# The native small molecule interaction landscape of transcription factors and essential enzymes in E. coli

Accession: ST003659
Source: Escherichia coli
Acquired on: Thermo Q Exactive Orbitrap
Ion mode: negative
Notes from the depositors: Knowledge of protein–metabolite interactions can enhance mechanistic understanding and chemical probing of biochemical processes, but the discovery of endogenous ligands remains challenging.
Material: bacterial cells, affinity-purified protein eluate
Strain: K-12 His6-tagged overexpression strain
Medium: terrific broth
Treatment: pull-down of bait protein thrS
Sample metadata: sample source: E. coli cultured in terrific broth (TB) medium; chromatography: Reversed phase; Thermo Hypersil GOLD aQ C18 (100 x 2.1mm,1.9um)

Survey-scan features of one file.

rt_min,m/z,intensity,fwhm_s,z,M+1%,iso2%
7.56,365.175,5.6e4,6,-,-,-
7.56,223.797,5.4e4,41,-,-,-
7.58,219.102,8.9e4,6,-,-,-
7.58,708.454,8.1e4,7,-,-,-
7.58,732.479,7.7e4,6,-,-,-
7.58,409.166,7.4e4,6,-,-,-
7.58,164.060,6.8e4,12,-,-,-
7.58,297.279,6.0e4,16,-,-,-
7.58,181.035,4.7e4,10,-,-,-
7.58,221.800,3.7e4,8,-,-,-
7.58,297.170,3.7e4,19,-,-,-
7.58,145.013,3.4e4,18,-,-,-
7.60,191.107,4.8e4,63,-,-,-
7.60,194.988,3.4e4,7,-,-,-
7.62,299.026,1.3e5,45,-,-,-
7.62,335.171,8.1e4,101,-,-,-
7.64,423.260,4.0e4,5,-,-,-
7.64,181.086,3.8e4,213,-,-,-
7.66,470.261,9.5e4,18,1,42,-
7.66,439.125,7.9e4,6,-,-,-
7.66,216.087,4.3e4,29,-,-,-
7.66,203.147,4.2e4,18,-,-,-
7.66,391.251,3.8e4,7,-,-,-
7.68,439.379,1.3e5,6,-,-,-
7.68,313.238,7.7e4,12,-,-,-
7.68,200.055,6.5e4,158,-,-,-
7.68,205.071,4.7e4,22,-,-,-
7.68,194.045,3.8e4,11,-,-,-
7.68,196.061,3.5e4,20,-,-,-
7.68,123.007,3.3e4,7,-,-,-
7.70,349.186,6.1e4,59,-,-,-
7.70,154.050,4.7e4,339,-,-,-
7.70,138.018,4.4e4,229,-,-,-
7.70,172.060,4.0e4,6,-,-,-
7.70,271.155,3.4e4,16,-,-,-
7.72,509.420,4.9e4,6,-,-,-
7.76,252.059,7.2e4,5,-,-,-
7.78,207.087,6.8e4,5,-,-,-
7.80,364.270,1.1e5,13,-,-,-
7.80,417.211,6.9e4,11,-,-,-
7.80,475.178,5.2e4,37,-,-,-
7.80,247.173,5.1e4,19,-,-,-
7.80,551.176,4.5e4,24,-,-,-
7.80,325.129,3.6e4,12,-,-,-
7.80,235.133,3.3e4,10,-,-,-
7.82,247.009,8.5e4,171,-,-,-
7.82,244.997,7.9e4,40,-,-,-
7.82,215.111,7.6e4,60,-,-,-
7.82,202.071,7.3e4,53,-,-,-
7.82,401.218,5.6e4,57,-,-,-
7.82,149.955,5.4e4,129,-,-,-
7.82,163.039,4.8e4,393,-,-,-
7.82,247.118,4.4e4,19,-,-,-
7.82,171.084,4.3e4,50,-,-,-
7.82,123.080,4.3e4,11,-,-,-
7.82,166.993,4.2e4,76,-,-,-
7.82,125.096,4.1e4,23,-,-,-
7.82,169.122,3.8e4,11,-,-,-
7.82,155.946,3.6e4,13,-,-,-
7.84,353.160,4.5e4,11,-,-,-
7.84,111.019,4.4e4,18,-,-,-
7.86,166.039,1.2e5,8,-,-,-
7.86,224.027,7.3e4,13,-,-,-
7.86,159.102,3.7e4,34,-,-,-
7.88,125.899,1.2e5,11,-,-,-
7.88,167.037,6.3e4,5,-,-,-
7.88,241.056,6.2e4,6,-,-,-
7.92,345.246,8.9e4,29,-,-,-
7.92,230.945,5.4e4,34,-,-,-
7.92,174.076,5.1e4,210,-,-,-
7.92,311.295,4.6e4,5,-,-,-
7.92,162.055,4.3e4,405,-,-,-
7.92,144.054,4.0e4,18,-,-,-
7.92,193.086,3.9e4,11,-,-,-
7.92,313.238,3.8e4,8,-,-,-
7.94,261.189,5.9e4,30,-,-,-
7.94,311.113,5.1e4,29,-,-,-
7.94,393.213,4.1e4,10,-,-,-
7.96,163.112,1.3e5,12,-,-,-
7.96,317.037,8.7e4,25,-,-,-
7.96,389.076,7.5e4,20,-,-,-
7.96,247.082,6.4e4,61,-,-,-
7.96,172.060,5.9e4,8,-,-,-
7.96,174.954,4.0e4,30,-,-,-
7.96,383.244,3.9e4,13,-,-,-
7.96,140.985,3.8e4,10,-,-,-
7.96,211.060,3.8e4,8,-,-,-
7.98,233.118,5.9e4,7,-,-,-
7.98,173.117,4.1e4,13,-,-,-
7.98,194.045,3.9e4,12,-,-,-
8.06,481.426,9.8e4,7,-,-,-
8.06,264.160,5.3e4,6,-,-,-
8.06,200.173,3.5e4,8,-,-,-
8.08,196.061,3.7e4,10,-,-,-
8.10,125.096,5.2e4,19,-,-,-
8.10,158.081,3.9e4,17,-,-,-
8.12,125.899,8.9e4,29,-,-,-
8.12,551.467,8.7e4,8,-,-,-
8.12,540.269,7.8e4,7,-,-,-
8.12,232.924,5.8e4,20,-,-,-
